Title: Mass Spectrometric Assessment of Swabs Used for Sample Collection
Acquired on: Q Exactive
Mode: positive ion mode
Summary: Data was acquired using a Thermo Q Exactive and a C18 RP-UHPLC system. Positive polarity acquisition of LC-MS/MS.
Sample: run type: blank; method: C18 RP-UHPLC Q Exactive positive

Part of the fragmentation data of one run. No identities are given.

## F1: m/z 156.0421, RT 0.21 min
mz,intensity
72.9374,18
74.0967,18
90.9478,7
96.9685,1
108.9583,2
112.0524,1
113.9637,26
115.9639,1
130.0630,12
131.9743,16
132.9587,3
132.9769,2
156.0422,100

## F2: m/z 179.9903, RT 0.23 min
mz,intensity
62.9822,19
101.0077,3
104.9922,39
108.0443,19
118.0023,6
118.9719,4
119.0191,18
120.9664,13
120.9873,11
131.0193,17
132.9868,3
138.9680,15
139.0074,4
155.0197,5
156.9749,77
157.0345,47
162.9981,16
174.0307,6
174.9855,56
175.0280,11
175.0444,9
179.9907,100

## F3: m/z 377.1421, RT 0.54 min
mz,intensity
130.9792,13
148.9902,24
154.9257,5
186.2297,6
207.0321,24
235.9944,6
239.1523,5
377.1418,100

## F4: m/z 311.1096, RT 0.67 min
mz,intensity
158.9745,7
187.0272,7
231.0322,10
293.0984,5
311.1100,100

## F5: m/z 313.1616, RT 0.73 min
mz,intensity
63.9886,3
94.0840,3
113.0338,3
133.0284,14
137.0598,4
165.0549,8
189.0429,5
221.9624,5
226.0720,4
235.9421,5
236.9848,14
239.9709,5
254.9947,25
282.9908,21
285.0048,5
295.1164,5
313.1622,100

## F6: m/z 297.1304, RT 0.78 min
mz,intensity
75.0717,2
86.0487,2
125.0961,4
172.9522,14
172.9893,3
186.0896,2
190.9631,4
199.0645,5
217.0753,5
223.9992,8
239.0228,16
253.0023,3
257.0324,27
267.0183,2
269.0339,4
275.0453,2
279.0292,14
285.0289,10
287.0441,3
297.1306,100

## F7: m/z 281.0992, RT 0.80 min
mz,intensity
55.9350,2
56.9651,2
69.0337,3
72.9373,2
79.0478,2
85.0284,2
107.0501,2
107.0853,2
172.9892,2
181.0488,3
199.0647,3
217.0747,3
251.0890,2
281.1000,100

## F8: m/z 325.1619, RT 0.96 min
mz,intensity
187.0278,4
325.1625,100

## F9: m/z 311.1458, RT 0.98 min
mz,intensity
66.0781,5
66.9084,4
97.0651,6
117.0994,5
213.0210,12
231.0313,23
311.1464,100

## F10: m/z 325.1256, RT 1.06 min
mz,intensity
254.1357,7
307.1504,9
307.7680,7
325.1258,100

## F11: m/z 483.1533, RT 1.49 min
mz,intensity
168.7988,6
194.0637,5
303.0914,7
321.1010,100
339.1126,92
363.1105,25
483.1500,36

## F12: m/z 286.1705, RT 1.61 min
mz,intensity
89.0599,18
90.0632,5
102.0036,4
133.0858,4
226.9638,19
242.9955,5
244.9744,52
267.1574,52
268.1601,15
286.1702,100
